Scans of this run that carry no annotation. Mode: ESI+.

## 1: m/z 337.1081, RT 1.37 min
mz,intensity
84.0440,58
85.1006,68
160.0518,52
161.1338,60
232.0586,72
257.3137,68
265.0415,54
268.9858,56
281.1448,100
292.8909,66

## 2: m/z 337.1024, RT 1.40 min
mz,intensity
109.0298,8
126.0943,7
156.9988,8
172.0023,8
172.9746,7
204.9773,7
282.1469,10
299.1584,11
312.9032,7
337.1041,100

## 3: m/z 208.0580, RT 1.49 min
mz,intensity
133.0984,9
136.0721,13
144.0396,10
148.0264,11
156.0396,9
162.0522,100
163.0562,22
185.0654,14
190.0240,10
190.0512,27

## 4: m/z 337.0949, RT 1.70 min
mz,intensity
86.1045,48
131.9736,44
220.1427,39
270.0266,100
277.2019,58
278.1194,47
280.2140,42
313.2066,44
331.2207,89
334.0274,45

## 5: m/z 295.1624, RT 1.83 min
mz,intensity
100.0793,10
119.0450,11
132.1000,8
136.0759,100
142.1164,7
234.9285,7
249.1559,9
250.9349,8
293.1571,8
295.1652,12

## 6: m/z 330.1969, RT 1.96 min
mz,intensity
86.0990,100
116.0721,19
120.0805,47
156.0746,58
183.1457,93
211.1443,75
215.1318,23
225.1262,40
274.1541,54
312.1887,24

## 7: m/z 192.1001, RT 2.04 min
mz,intensity
83.0853,9
86.0960,6
116.9662,7
125.0539,8
150.0882,6
166.9856,6
173.0622,12
181.0258,8
182.9615,7
192.1018,100

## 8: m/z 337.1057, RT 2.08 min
mz,intensity
112.0793,86
174.0172,73
193.9300,89
201.0154,73
219.1175,73
263.0390,86
282.1770,92
313.0982,76
314.2081,100
331.2095,76

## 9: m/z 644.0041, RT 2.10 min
mz,intensity
246.0967,8
307.0503,8
375.6678,7
422.9899,7
439.1315,8
506.8306,7
568.1281,9
568.7224,13
642.3102,10
644.0103,100

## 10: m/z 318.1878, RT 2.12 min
mz,intensity
85.0300,15
111.0818,5
140.1099,6
157.0866,15
176.1105,8
192.0387,5
254.0962,6
274.0756,5
290.0435,5
318.1903,100

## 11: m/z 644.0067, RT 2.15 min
mz,intensity
97.0280,10
186.0741,12
204.0875,17
243.1069,13
471.7747,12
499.1113,12
554.9244,12
602.0207,15
633.4372,10
644.0089,100

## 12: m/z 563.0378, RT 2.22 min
mz,intensity
271.0290,7
293.0120,100
294.0102,18
295.0175,11
311.0224,4
345.0042,6

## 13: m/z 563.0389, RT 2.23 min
mz,intensity
156.0079,6
271.0280,7
293.0130,100
294.0132,20
295.0044,13
311.0108,4

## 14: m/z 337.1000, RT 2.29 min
mz,intensity
169.0993,6
213.0375,5
240.9554,6
264.0546,6
265.1381,8
277.1155,7
281.0736,5
285.1671,6
333.2256,6
337.1015,100

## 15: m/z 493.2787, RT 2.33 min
mz,intensity
155.1144,16
169.1321,20
214.1845,12
251.0664,14
293.0128,18
348.1162,21
422.2147,14
437.2385,20
476.2492,14
493.2810,100

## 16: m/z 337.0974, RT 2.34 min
mz,intensity
100.0803,10
129.1076,8
167.0738,8
184.1580,9
186.0901,8
197.1358,8
247.0088,11
295.0358,11
326.1756,9
337.1022,100

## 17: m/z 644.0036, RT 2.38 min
mz,intensity
164.9865,10
204.0885,10
215.1355,9
275.0465,7
321.0845,7
464.0740,7
474.0514,7
507.4911,7
640.9966,10
644.0094,100

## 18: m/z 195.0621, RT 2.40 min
mz,intensity
131.0071,46
135.0408,100
137.0611,26
170.9568,33
192.0725,28

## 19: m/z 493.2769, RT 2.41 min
mz,intensity
119.0461,11
155.1206,13
191.0679,10
231.0968,15
265.0840,16
266.0895,12
267.0824,11
311.1781,10
356.9760,11
493.2816,100

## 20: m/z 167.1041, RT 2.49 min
mz,intensity
84.9611,100
102.9409,9
102.9710,11
119.0351,10
125.9868,29
126.9801,9
143.9976,25
162.0076,24
164.0287,11
167.1036,41

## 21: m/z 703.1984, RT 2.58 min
mz,intensity
162.0530,100
190.0461,14
208.0605,26
234.1189,10
366.1429,11
443.0269,11
545.9799,11
589.8855,11
644.0211,23
703.1996,12

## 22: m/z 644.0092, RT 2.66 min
mz,intensity
131.0741,9
144.0653,13
207.0735,11
293.1914,10
318.0973,9
429.8460,9
438.6837,12
449.9397,11
559.7034,10
644.0087,100

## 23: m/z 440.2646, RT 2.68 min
mz,intensity
147.0439,46
204.1001,16
206.1201,12
221.1307,15
277.1878,13
292.2022,44
293.2098,15
294.2173,42
349.7534,10
438.2369,100

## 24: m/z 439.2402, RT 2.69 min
mz,intensity
147.0427,63
148.0479,12
204.1005,67
206.1203,12
275.1719,25
292.1685,25
292.2026,100
293.2044,29
294.2176,27
439.2403,70

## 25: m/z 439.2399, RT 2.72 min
mz,intensity
119.0503,9
147.0441,88
204.1003,46
205.1006,8
274.1906,8
275.1717,24
292.2001,100
293.2015,18
421.2134,8
439.2402,60

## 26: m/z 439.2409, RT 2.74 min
mz,intensity
147.0431,100
201.0632,12
204.0983,58
221.1308,17
256.0576,11
274.1920,13
292.2002,94
293.2049,15
422.1582,13
439.2431,68

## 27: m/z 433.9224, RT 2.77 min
mz,intensity
86.0984,11
119.0518,8
120.0846,14
147.0437,100
204.1009,53
218.1204,8
275.1713,17
292.1998,21
316.1581,6
412.0216,5

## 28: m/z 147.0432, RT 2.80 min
mz,intensity
91.0526,10
119.0498,20
120.0533,6
124.0113,13
130.0100,6
130.0870,6
147.0425,100

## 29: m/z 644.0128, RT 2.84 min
mz,intensity
117.0338,12
138.0471,14
257.0336,11
387.0997,11
419.3941,18
456.9958,19
540.7239,12
582.0126,15
611.1124,12
644.0067,100

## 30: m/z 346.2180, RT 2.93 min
mz,intensity
85.0293,18
89.0635,12
158.0973,9
203.1199,9
250.0608,9
254.1065,9
259.9611,13
294.0936,12
317.3124,10
346.2195,100

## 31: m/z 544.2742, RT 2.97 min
mz,intensity
146.0578,25
147.1164,20
174.0480,12
192.0647,14
193.1208,34
322.1997,100
323.2070,18
324.2060,16
382.2200,22
542.2081,12

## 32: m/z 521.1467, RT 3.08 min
mz,intensity
117.0311,10
121.9284,5
145.0277,20
177.0541,100
178.0581,12
265.1536,10
295.9783,6
345.1079,17
441.2002,7
519.2975,6

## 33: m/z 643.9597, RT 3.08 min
mz,intensity
436.0048,81
452.1086,70
464.4194,75
531.3733,77
535.9772,85
537.7328,72
585.3254,100
602.0590,85
640.3836,79
641.3509,72

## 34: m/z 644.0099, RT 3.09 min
mz,intensity
117.0693,9
282.0227,9
289.8297,9
464.2264,9
495.2466,9
500.7009,9
567.2599,10
594.5428,9
619.3484,10
644.0159,100

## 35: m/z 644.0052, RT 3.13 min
mz,intensity
141.1097,13
300.0726,11
313.2144,18
378.7893,14
482.1962,13
516.7442,10
528.2576,12
545.6943,13
552.2374,12
644.0081,100

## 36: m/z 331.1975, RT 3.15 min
mz,intensity
135.0743,67
149.0537,85
161.0237,63
176.1477,75
217.0728,67
241.1053,100
265.9111,63
276.9855,60
293.9852,77
329.2050,73

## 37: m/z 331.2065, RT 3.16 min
mz,intensity
98.0978,8
133.0003,8
150.0630,11
161.0542,8
174.9909,11
201.0506,10
267.9784,8
303.2070,8
329.1869,9
331.2065,100

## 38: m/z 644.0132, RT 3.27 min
mz,intensity
126.0948,10
126.1205,11
157.0954,10
187.1476,11
284.1511,13
298.0480,10
425.3994,11
633.7272,11
642.0716,11
644.0146,100

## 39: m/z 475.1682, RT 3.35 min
mz,intensity
225.1019,16
226.1060,13
271.1411,21
272.1432,15
284.1084,12
299.1403,100
300.1407,24
432.1697,13
453.1141,12
475.1692,69

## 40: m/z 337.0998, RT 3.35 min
mz,intensity
118.9955,64
147.0406,76
175.1130,74
271.9570,100
288.9861,56
297.7006,66
297.9424,50
308.1053,50
313.2063,86
316.6583,66

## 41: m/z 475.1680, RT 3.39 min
mz,intensity
211.0937,12
239.1189,14
271.1480,14
296.1335,13
296.1734,14
299.1397,100
300.1487,21
342.0829,17
435.4370,12
436.6765,15

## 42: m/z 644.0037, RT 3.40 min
mz,intensity
140.0723,14
177.0519,11
299.0645,11
311.1285,11
442.1827,10
461.2224,12
494.4838,12
640.9973,24
641.2338,12
644.0109,100

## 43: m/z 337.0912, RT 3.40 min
mz,intensity
134.9873,92
147.0430,76
183.1263,100
205.1229,76
252.1314,86
252.8690,97
268.9229,92
299.7145,100
311.0164,86
317.1087,76

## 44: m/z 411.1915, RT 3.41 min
mz,intensity
119.0474,18
145.0269,30
147.0447,26
148.0444,16
177.0528,100
178.0597,13
235.1407,45
236.1461,14
265.1531,46
359.2438,21

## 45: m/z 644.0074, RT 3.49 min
mz,intensity
208.0571,10
394.1873,10
395.9868,12
457.1717,12
467.5615,10
482.0599,12
550.2533,12
590.0328,10
641.0103,11
644.0090,100

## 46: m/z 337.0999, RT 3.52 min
mz,intensity
165.1249,5
222.8896,4
229.0611,4
261.1193,4
276.9512,4
296.0249,4
301.9898,5
315.9571,4
331.2177,14
337.1034,100

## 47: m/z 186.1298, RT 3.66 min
mz,intensity
93.0378,17
107.0532,10
118.9919,9
128.1104,10
134.9220,9
143.0255,12
163.1149,100
164.1173,16
181.1242,54
186.1315,32

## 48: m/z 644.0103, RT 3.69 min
mz,intensity
170.1669,7
248.1390,7
299.1379,11
449.5329,8
470.5270,8
473.5796,8
513.6094,9
557.8833,11
628.2711,9
644.0034,100

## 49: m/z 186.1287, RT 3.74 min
mz,intensity
84.9620,22
97.0480,9
140.0611,11
143.9545,9
145.1016,16
163.1148,100
164.1164,16
181.0124,10
181.1259,9
186.1273,11

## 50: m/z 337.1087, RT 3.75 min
mz,intensity
81.0333,7
110.0590,6
117.0738,5
237.1338,7
295.1179,6
301.1421,6
328.1295,6
329.6799,7
331.2046,6
337.1045,100

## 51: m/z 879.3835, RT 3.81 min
mz,intensity
177.0526,97
207.0614,15
291.0492,14
323.0906,27
486.3504,16
539.1488,17
613.2086,15
615.2345,37
869.4231,14
879.3904,100

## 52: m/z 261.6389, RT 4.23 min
mz,intensity
146.0676,9
176.0754,10
182.0947,9
199.0116,10
201.1169,12
214.1128,25
223.1178,59
232.1214,68
241.1272,100
250.1307,49

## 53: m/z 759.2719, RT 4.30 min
mz,intensity
140.0676,24
141.0200,24
235.0965,21
297.1223,66
298.1308,30
358.1829,22
583.2493,100
584.2609,36
585.2615,24
586.2423,25

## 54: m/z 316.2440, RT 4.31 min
mz,intensity
85.0308,71
149.0599,34
212.0869,9
228.1429,9
245.0856,10
254.9578,11
306.1472,12
308.1728,9
314.2283,11
316.2478,100

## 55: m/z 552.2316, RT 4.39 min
mz,intensity
395.2260,28
396.2304,10
413.2343,55
414.2328,10
431.2430,19
493.1893,24
511.2008,30
529.2153,100
530.2106,24
552.2344,13

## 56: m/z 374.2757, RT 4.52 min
mz,intensity
159.1157,8
213.1625,6
239.1803,9
245.1509,11
247.1672,6
254.2025,7
337.2522,9
355.2616,100
356.2649,38
374.2763,16

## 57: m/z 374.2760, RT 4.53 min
mz,intensity
159.1159,6
199.1453,6
213.1616,6
239.1772,8
245.1523,8
254.2014,7
337.2516,8
355.2617,100
356.2647,28
374.2762,11

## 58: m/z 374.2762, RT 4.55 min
mz,intensity
145.1001,7
159.1163,5
213.1623,9
227.1773,6
239.1780,9
245.1517,8
254.1998,5
355.2622,100
356.2647,29
374.2752,9

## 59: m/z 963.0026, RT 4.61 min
mz,intensity
129.0551,14
147.0646,18
331.0963,40
415.1174,13
445.1282,32
500.2455,10
507.1300,100
508.1317,21
525.1393,13
963.0088,51

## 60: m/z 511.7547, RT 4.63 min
mz,intensity
279.0378,11
293.0176,5
335.0262,7
425.0916,7
481.0867,12
491.2392,10
500.2461,100
500.7478,58
501.2459,20
511.7539,9

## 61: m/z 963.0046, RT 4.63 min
mz,intensity
147.0665,21
299.0720,18
331.0982,38
415.1158,26
445.1336,47
489.1184,20
507.1344,100
508.1331,24
733.3238,20
963.0076,91

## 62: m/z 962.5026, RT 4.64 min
mz,intensity
147.0649,19
279.0372,14
299.1390,17
331.0935,32
332.1048,14
427.1219,34
445.1333,48
446.1322,13
507.1275,100
962.5006,24

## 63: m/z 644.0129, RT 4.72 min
mz,intensity
144.0810,12
162.9183,11
257.0713,10
350.0309,11
378.1331,11
437.0962,12
439.1605,12
593.2588,15
641.6616,12
644.0048,100

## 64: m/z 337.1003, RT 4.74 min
mz,intensity
124.8991,62
162.0353,56
171.8909,49
183.0622,49
209.0836,100
225.1016,49
235.9729,53
266.1577,89
282.1052,78
315.1360,98

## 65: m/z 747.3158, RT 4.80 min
mz,intensity
133.1059,10
246.0183,9
299.1384,100
300.1404,18
443.1948,10
459.8174,9
461.1900,34
462.2006,18
585.2675,23
745.1509,9

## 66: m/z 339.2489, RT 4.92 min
mz,intensity
121.0661,4
128.0669,4
139.1249,5
183.0264,4
271.1045,5
272.9303,4
288.9234,5
318.8980,6
337.1030,36
339.2473,100

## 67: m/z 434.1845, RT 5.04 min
mz,intensity
119.0852,100
120.0886,16
135.0796,45
166.0401,13
175.0423,11
281.1406,17
300.1089,39
367.1466,38
415.2101,20
434.1860,13

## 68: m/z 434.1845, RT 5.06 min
mz,intensity
119.0860,100
120.0869,10
135.0790,21
166.0404,6
233.0768,5
281.1342,16
300.1105,41
367.1485,24
415.2080,10
416.2102,7

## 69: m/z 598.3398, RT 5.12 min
mz,intensity
162.0530,48
175.1443,8
195.1441,10
208.0560,100
209.0608,11
337.2518,8
355.2604,22
356.2737,9
436.8786,9
537.9752,7

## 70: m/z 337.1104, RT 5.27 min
mz,intensity
83.0877,50
178.9874,50
214.9093,52
276.1253,54
290.1165,100
292.8792,55
296.9519,59
304.9794,57
316.1461,64
317.0820,48

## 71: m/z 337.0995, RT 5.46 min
mz,intensity
168.0525,7
256.0991,7
258.9492,9
294.1590,9
309.3014,8
317.0206,8
319.1916,9
331.2222,9
335.2649,7
337.1044,100

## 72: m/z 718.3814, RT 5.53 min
mz,intensity
146.0798,12
196.8976,10
226.0473,12
273.9177,10
370.0857,14
388.0980,47
523.7314,10
576.2812,11
672.9937,10
718.3790,100

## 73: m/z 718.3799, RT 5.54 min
mz,intensity
206.9993,12
286.0660,19
293.3474,11
370.0859,16
388.0899,16
545.1823,12
583.0585,13
631.9995,11
658.9760,15
718.3829,100

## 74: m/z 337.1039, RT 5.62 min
mz,intensity
83.0241,6
252.0834,6
274.9283,6
277.1140,10
301.8786,7
317.3088,8
318.0820,6
320.9975,8
331.2196,8
337.1017,100

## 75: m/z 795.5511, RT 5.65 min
mz,intensity
155.0105,8
407.1433,10
621.0864,9
718.9625,9
722.3411,12
742.6464,10
745.5300,9
775.3380,9
792.6393,9
795.5447,100

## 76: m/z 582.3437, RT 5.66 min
mz,intensity
121.1009,9
142.0964,9
162.0554,40
190.0469,12
208.0275,12
208.0596,100
209.0614,18
357.2775,21
503.8283,10
566.3137,9

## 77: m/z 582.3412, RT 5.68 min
mz,intensity
145.0546,11
149.1379,10
162.0553,25
190.0063,11
190.0474,29
208.0575,100
209.0635,15
528.0107,10
563.6502,11
565.3339,12

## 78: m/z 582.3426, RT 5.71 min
mz,intensity
79.0878,6
162.0552,58
178.0118,5
190.0397,8
208.0619,100
209.0671,6
209.0956,6
337.0490,5
357.2731,20
358.2766,8

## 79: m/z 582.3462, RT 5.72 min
mz,intensity
121.1034,11
144.1019,11
149.1372,14
161.1309,12
162.0540,55
190.0501,16
208.0580,100
341.3095,13
557.9969,12
564.3325,13

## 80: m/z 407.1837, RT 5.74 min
mz,intensity
194.9217,8
214.9239,9
226.0637,14
228.9012,10
295.0322,8
346.1187,12
357.9380,11
358.9372,10
371.0739,12
407.1832,100

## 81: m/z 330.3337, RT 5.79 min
mz,intensity
95.0220,8
133.1051,8
149.0576,8
167.0223,8
207.1175,11
218.9355,8
296.0532,8
306.9985,12
310.2704,8
330.3345,100

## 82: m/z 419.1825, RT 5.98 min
mz,intensity
109.1019,29
135.1193,28
321.1407,46
330.1126,32
338.2042,27
355.2179,37
375.0222,35
379.0562,33
389.7332,34
419.1808,100

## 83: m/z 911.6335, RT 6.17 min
mz,intensity
104.1074,16
228.8858,10
234.9265,9
350.1923,11
392.0923,12
404.8599,13
516.3208,11
519.7002,10
908.7012,10
911.6263,100

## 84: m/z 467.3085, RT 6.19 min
mz,intensity
119.0848,15
150.9999,10
172.0957,12
184.0757,11
293.1330,13
309.7655,10
318.3842,13
398.9042,10
421.2399,11
467.3091,100

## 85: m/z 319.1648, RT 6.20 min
mz,intensity
134.0132,5
134.9261,5
169.0201,6
236.0876,5
253.8831,5
256.0414,5
277.1503,7
313.1971,5
317.2083,8
319.1652,100

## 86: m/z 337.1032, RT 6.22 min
mz,intensity
181.1589,14
250.0793,9
255.0126,10
293.8728,13
301.2897,9
318.3607,14
319.1285,9
326.2224,10
331.2180,12
337.1049,100

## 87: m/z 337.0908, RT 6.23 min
mz,intensity
149.1301,54
150.1310,41
176.1065,41
180.0303,52
239.2383,56
257.1642,100
264.0038,46
310.0434,87
318.1809,59
335.2149,62

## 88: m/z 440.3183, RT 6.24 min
mz,intensity
125.1316,8
155.0075,10
266.2819,65
267.2858,19
284.2898,23
375.2550,8
397.2620,9
404.1368,9
420.2827,9
438.3010,100

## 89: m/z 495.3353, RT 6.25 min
mz,intensity
86.0994,6
100.0768,9
104.1085,25
184.0717,100
185.0787,5
313.2777,10
478.3294,8

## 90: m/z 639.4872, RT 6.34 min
mz,intensity
165.0922,8
321.2010,11
337.0949,7
339.2196,100
357.1817,10
357.2323,55
358.2347,8
375.2439,17
376.2489,19
639.4884,63

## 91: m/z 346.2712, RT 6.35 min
mz,intensity
93.0749,3
123.1185,3
130.0855,4
144.1429,4
238.8943,4
247.7355,4
285.1406,3
288.1089,3
344.1918,3
346.2704,100

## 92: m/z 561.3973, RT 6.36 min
mz,intensity
104.1057,3
150.0585,3
308.0266,3
377.2455,3
393.2262,3
456.9552,3
459.1658,4
461.1769,3
514.1414,3
561.3976,100

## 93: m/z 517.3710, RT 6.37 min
mz,intensity
104.1095,14
184.0722,15
237.1232,4
302.9268,4
426.3531,4
459.2475,5
475.5168,6
485.9981,4
508.3521,4
517.3734,100

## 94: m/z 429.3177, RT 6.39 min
mz,intensity
85.0309,17
154.9375,5
197.0746,5
244.0926,5
339.2122,5
398.7178,6
409.0672,7
426.3579,6
427.3593,5
429.3167,100

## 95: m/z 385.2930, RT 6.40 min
mz,intensity
87.0280,6
103.0428,12
146.0499,5
181.1708,5
197.1068,5
236.1538,7
264.2730,5
348.1264,5
380.2470,6
385.2905,100

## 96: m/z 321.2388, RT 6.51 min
mz,intensity
89.0595,7
115.0406,11
134.0914,7
199.1712,9
234.8751,7
287.0070,10
301.2144,7
307.0736,6
319.2216,9
321.2359,100

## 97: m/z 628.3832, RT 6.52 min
mz,intensity
155.0098,13
190.1027,17
235.0485,18
341.3062,71
342.3224,12
498.8425,13
574.3522,100
575.3539,17
575.3967,12
628.3740,27

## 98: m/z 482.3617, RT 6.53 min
mz,intensity
86.0981,12
104.1082,56
124.9979,8
184.0741,48
339.2896,8
341.3099,27
342.3044,9
480.2996,10
480.3492,43
482.3652,100

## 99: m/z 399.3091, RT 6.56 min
mz,intensity
85.0311,100
109.0996,48
184.0732,59
193.0898,50
321.2215,56
343.1186,52
375.1862,56
377.7926,80
379.7798,56
386.9944,61

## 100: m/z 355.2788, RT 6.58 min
mz,intensity
106.0860,33
113.0775,39
135.0782,34
147.0787,30
215.0177,30
226.9495,36
290.0094,32
309.3417,30
331.3063,100
343.2043,36

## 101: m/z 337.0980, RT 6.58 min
mz,intensity
81.0755,8
99.0821,9
189.1611,8
237.0609,8
261.9931,6
307.1197,9
332.2166,7
335.1542,9
335.2698,8
337.1002,100

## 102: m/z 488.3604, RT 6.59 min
mz,intensity
97.0696,33
158.9616,29
187.1421,27
313.2651,32
318.3117,20
385.2245,19
448.9590,26
474.3093,20
485.3405,23
488.3656,100

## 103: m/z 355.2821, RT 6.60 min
mz,intensity
89.9774,5
113.0272,5
139.0278,5
201.8978,5
217.1273,7
326.0212,6
331.2968,15
332.3400,5
339.3054,6
355.2806,100

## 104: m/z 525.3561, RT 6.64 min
mz,intensity
88.0396,41
106.0531,22
166.0643,13
173.0209,17
184.0755,33
260.0533,15
341.3046,78
342.3087,16
508.2904,13
525.3521,100

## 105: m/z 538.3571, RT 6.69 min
mz,intensity
80.9516,15
100.0591,17
100.0771,66
101.0790,14
125.0234,12
267.1826,11
341.3048,47
478.2335,12
535.3212,14
538.3528,100

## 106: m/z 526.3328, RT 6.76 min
mz,intensity
125.0055,9
155.0022,11
184.0716,100
185.0755,13
340.2932,9
341.3008,44
342.3062,19
421.2640,19
508.3059,12
524.3586,22

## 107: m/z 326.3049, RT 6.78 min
mz,intensity
95.0208,5
95.0871,5
112.0813,5
135.1194,4
265.2322,4
268.2986,5
308.2395,4
308.2947,7
309.2729,12
326.3018,100

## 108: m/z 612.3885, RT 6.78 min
mz,intensity
136.0762,21
172.0985,26
190.1007,8
234.0500,25
290.0855,17
497.3666,9
558.3560,100
559.3585,25
576.3493,9
612.3900,16

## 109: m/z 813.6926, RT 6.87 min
mz,intensity
184.0733,100
185.0769,9
234.1042,4
552.5411,14
810.6588,6
813.6862,29

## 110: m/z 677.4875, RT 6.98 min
mz,intensity
104.1078,14
184.0662,23
233.0939,10
538.4394,10
538.5199,12
539.5198,11
638.3752,10
648.6164,12
653.3248,10
677.4816,100

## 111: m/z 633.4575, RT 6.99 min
mz,intensity
134.0621,8
135.0911,7
181.0570,7
201.1902,9
292.9641,9
313.1524,7
415.0631,8
437.2383,7
478.3166,7
633.4627,100

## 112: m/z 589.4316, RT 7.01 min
mz,intensity
214.1738,5
241.1533,5
250.2042,5
284.1312,5
393.2047,10
446.2875,6
453.9352,5
475.5488,5
587.2654,6
589.4344,100

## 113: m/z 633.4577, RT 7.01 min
mz,intensity
146.0936,8
246.0074,6
256.0430,7
268.3009,6
402.6850,6
528.7698,7
546.3326,10
546.3695,12
566.3320,7
633.4562,100

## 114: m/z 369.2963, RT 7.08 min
mz,intensity
93.0705,8
175.0906,7
177.1251,7
194.1014,8
264.1856,8
269.1023,9
310.1932,9
341.2228,9
367.7698,8
369.2994,100

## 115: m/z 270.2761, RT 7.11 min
mz,intensity
85.0298,11
97.1035,15
146.9576,12
228.2299,18
229.2330,19
270.2775,100

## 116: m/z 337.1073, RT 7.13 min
mz,intensity
132.0936,14
163.0048,10
193.9625,7
195.0183,9
245.1460,6
277.2807,7
311.1602,9
335.2238,7
337.1049,100

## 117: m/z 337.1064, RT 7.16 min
mz,intensity
170.0545,6
181.0856,9
189.0041,11
203.0016,6
241.0644,9
257.1077,8
275.0648,8
285.1329,9
335.3420,7
337.1041,100

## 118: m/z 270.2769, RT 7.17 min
mz,intensity
79.0555,4
88.0775,4
109.1018,8
125.0445,4
137.9614,6
166.0984,6
186.1337,5
216.1243,7
228.2349,12
270.2785,100

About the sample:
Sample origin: Homo sapiens
Acquired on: impact
Preparation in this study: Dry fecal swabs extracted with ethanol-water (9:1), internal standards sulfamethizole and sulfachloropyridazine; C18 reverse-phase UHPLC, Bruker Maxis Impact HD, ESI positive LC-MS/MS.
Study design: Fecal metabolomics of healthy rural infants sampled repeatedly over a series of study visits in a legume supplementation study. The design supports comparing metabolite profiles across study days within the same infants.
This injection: extract: ethanol-water (9:1); time: day 24; material: feces; method: C18 reverse phase, ESI positive, Maxis Impact HD; clinical group: healthy
Data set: Malawi Legume Study
MassIVE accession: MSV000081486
